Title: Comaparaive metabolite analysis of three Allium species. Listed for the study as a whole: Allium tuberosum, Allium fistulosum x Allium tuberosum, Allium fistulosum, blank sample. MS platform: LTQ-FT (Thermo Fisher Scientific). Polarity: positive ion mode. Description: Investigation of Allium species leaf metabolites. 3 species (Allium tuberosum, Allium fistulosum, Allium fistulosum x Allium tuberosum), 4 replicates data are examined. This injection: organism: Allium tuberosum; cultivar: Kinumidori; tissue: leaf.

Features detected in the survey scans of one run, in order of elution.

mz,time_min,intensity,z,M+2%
784.253,7.09,3.5e5,-,-
664.116,7.09,1.5e5,-,-
355.099,7.11,3.1e6,-,-
178.053,7.11,1.6e6,1,-
500.143,7.11,5.1e5,-,-
332.134,7.11,4.1e5,-,-
822.232,7.11,4.0e5,-,-
474.164,7.11,3.9e5,-,-
476.179,7.11,2.8e5,-,-
178.052,7.11,2.6e5,-,-
178.054,7.11,2.6e5,-,-
426.252,7.11,1.3e5,-,-
444.117,7.11,1.1e5,1,-
363.996,7.25,1.2e5,-,-
321.961,7.25,9.6e4,-,-
235.180,7.27,1.2e5,-,-
235.180,7.44,1.3e5,-,-
810.414,7.74,3.3e5,2,-
235.180,7.74,1.4e5,-,-
235.180,8.16,1.2e5,-,-
235.180,8.32,1.2e5,1,-
235.180,8.55,1.2e5,-,-
235.181,8.69,1.0e5,1,-
235.180,8.84,1.1e5,-,-
235.180,9.34,1.2e5,-,-
329.007,9.34,8.7e4,-,-
210.061,9.43,1.2e5,-,-
438.981,9.48,4.5e5,1,3
210.061,9.48,1.2e5,-,-
437.973,9.51,3.3e5,1,15
235.181,9.51,1.2e5,-,-
630.000,9.51,1.1e5,-,-
631.008,9.54,3.0e5,1,-
823.035,9.54,1.5e5,1,-
235.180,9.68,1.2e5,1,-
235.181,9.82,1.1e5,-,-
235.181,9.98,1.0e5,-,-
235.181,10.28,1.2e5,-,-
438.981,10.42,3.9e5,-,-
631.008,10.42,2.4e5,1,-
823.036,10.42,1.3e5,1,5
210.061,10.42,1.1e5,-,-
235.181,10.42,1.1e5,1,-
630.000,10.42,9.2e4,-,-
235.180,10.50,1.3e5,1,-
235.181,10.61,9.5e4,-,-
235.181,11.03,9.8e4,-,-
332.134,11.09,1.1e5,1,-
235.180,11.09,1.1e5,1,-
235.180,11.39,1.2e5,-,-
208.064,11.85,9.4e4,-,-
235.181,11.88,9.6e4,-,-
208.064,12.06,2.2e5,-,-
253.128,12.06,8.8e4,-,-
235.181,12.12,9.7e4,-,-
173.128,12.36,1.0e5,-,-
182.081,12.42,1.2e5,-,-
223.108,12.42,9.3e4,-,-
235.180,12.53,1.2e5,-,-
649.217,12.56,1.5e5,1,-
173.128,12.72,1.1e5,-,-
235.180,12.78,8.8e4,-,-
173.128,12.81,3.1e5,1,-
235.180,12.93,1.3e5,-,-
253.128,12.96,1.5e5,-,-
270.155,12.96,9.4e4,-,-
235.181,12.99,1.2e5,-,-
781.260,13.06,3.4e5,1,12
798.287,13.06,1.4e5,1,-
235.180,13.25,1.2e5,-,-
282.155,13.64,1.7e5,1,-
282.155,13.70,3.3e5,1,-
265.128,13.70,1.3e5,-,-
529.249,13.70,1.0e5,-,-
267.144,13.82,1.9e5,-,-
235.180,13.82,1.3e5,-,-
235.180,14.07,1.2e5,-,-
235.181,14.20,1.2e5,-,-
396.089,14.29,9.7e4,1,-
344.083,14.34,1.7e5,1,-
394.127,14.37,3.1e5,1,-
235.180,14.39,1.3e5,-,-
207.113,14.87,5.6e5,1,-
166.086,14.87,2.6e5,1,-
207.113,14.92,6.2e5,1,-
235.181,15.16,1.4e5,-,-
354.078,15.39,2.8e6,1,9
235.180,15.39,1.7e5,-,-
707.150,15.42,1.2e5,-,-
354.078,15.44,2.2e6,1,11
789.207,15.61,3.3e5,1,7
235.181,15.61,1.5e5,-,-
773.213,15.82,9.6e5,1,9
554.111,15.86,1.5e5,1,-
919.271,15.89,1.3e5,1,-
235.180,15.98,1.6e5,-,-
773.213,16.15,2.8e6,1,10
235.180,16.15,2.0e5,1,-
455.097,16.15,1.4e5,2,-
194.030,16.37,1.3e5,-,-
421.170,16.43,1.6e5,-,-
235.181,16.49,1.6e5,-,-
554.110,16.52,1.5e5,1,-
235.181,16.71,1.7e5,-,-
378.036,16.77,2.0e5,-,-
235.180,16.77,1.6e5,-,-
859.213,16.84,2.3e5,1,11
235.180,16.90,1.7e5,-,-
603.313,16.96,9.7e4,3,-
235.181,17.11,1.7e5,-,-
380.032,17.14,1.0e5,-,-
235.180,17.17,1.8e5,-,-
336.150,17.23,1.6e5,2,-
205.096,17.23,1.0e5,-,-
205.097,17.31,6.3e5,1,-
246.123,17.31,1.4e5,-,-
205.098,17.31,8.8e4,-,-
246.124,17.33,1.3e5,-,-
291.101,17.42,1.5e5,-,-
235.180,17.73,1.9e5,1,-
470.108,17.82,1.1e5,-,-
383.191,17.91,2.0e5,-,-
235.180,18.01,2.0e5,-,-
470.108,18.19,9.1e4,-,-
487.192,18.38,2.3e5,-,-
470.108,18.52,9.9e4,-,-
387.092,18.73,9.1e4,-,-
833.316,18.76,1.4e5,-,-
833.066,18.76,1.4e5,2,-
935.245,18.76,1.1e5,1,-
235.180,18.88,2.3e5,-,-
828.254,18.88,1.3e5,-,-
736.207,18.91,2.1e5,-,-
380.032,18.91,1.4e5,-,-
380.094,18.93,1.8e7,1,9
759.182,18.93,1.1e6,1,16
782.248,18.93,5.5e5,1,-
766.181,18.93,4.2e5,1,-
906.302,18.93,3.3e5,1,-
1138.273,18.93,2.4e5,1,-
777.197,18.93,1.1e5,-,-
235.181,18.99,2.2e5,-,-
381.103,18.99,1.2e5,-,-
770.320,19.01,1.1e5,-,-
235.180,19.06,2.2e5,-,-
373.222,19.09,1.2e5,-,-
277.077,19.20,1.2e5,-,-
434.202,19.20,1.1e5,-,-
417.176,19.23,2.9e5,1,-
393.248,19.26,1.1e5,-,-
373.222,19.29,2.3e5,1,-
391.233,19.29,1.1e5,-,-
537.291,19.34,1.2e5,1,-
417.103,19.46,9.8e4,-,-
387.202,19.49,1.1e5,-,-
387.092,19.52,3.7e5,1,-
235.181,19.52,2.6e5,1,-
235.181,19.61,2.4e5,-,-
323.073,19.64,2.7e5,-,-
404.119,19.64,1.1e5,1,-
389.217,19.69,5.2e5,1,-
482.038,19.69,1.6e5,1,-
768.305,19.75,9.2e4,-,-
380.094,19.77,4.4e6,1,9
766.180,19.77,6.5e5,1,6
465.233,20.00,2.7e5,1,-
935.246,20.00,1.0e5,1,-
949.262,20.03,3.9e5,1,-
235.180,20.06,2.2e5,1,-
235.181,20.15,2.1e5,-,-
269.102,20.18,1.3e5,1,-
552.193,20.23,4.0e5,1,-
630.112,20.23,3.6e5,1,-
269.102,20.23,2.0e5,1,-
235.181,20.25,2.6e5,-,-
470.108,20.34,4.0e5,1,14
235.181,20.36,2.2e5,-,-
367.196,20.36,8.8e4,-,-
235.180,20.50,2.4e5,-,-
391.233,20.53,5.3e5,1,-
235.181,20.62,2.3e5,1,-
434.202,20.68,1.6e5,1,-
235.180,20.71,2.4e5,-,-
461.238,20.74,1.4e5,-,-
391.233,20.80,3.2e5,1,-
517.155,20.86,1.8e5,1,-
235.181,21.09,2.4e5,-,-
380.033,21.09,1.3e5,1,-
479.249,21.12,3.1e5,1,-
949.262,21.32,3.9e5,1,-
529.214,21.36,1.4e5,-,-
982.834,21.39,4.7e5,3,-
751.107,21.39,2.3e5,2,-
750.856,21.39,1.8e5,2,-
395.191,21.39,9.6e4,-,-
235.180,21.42,2.7e5,1,-
1081.882,21.45,1.1e5,3,-
475.218,21.45,8.6e4,-,-
235.181,21.51,2.3e5,-,-
401.108,21.55,1.2e5,-,-
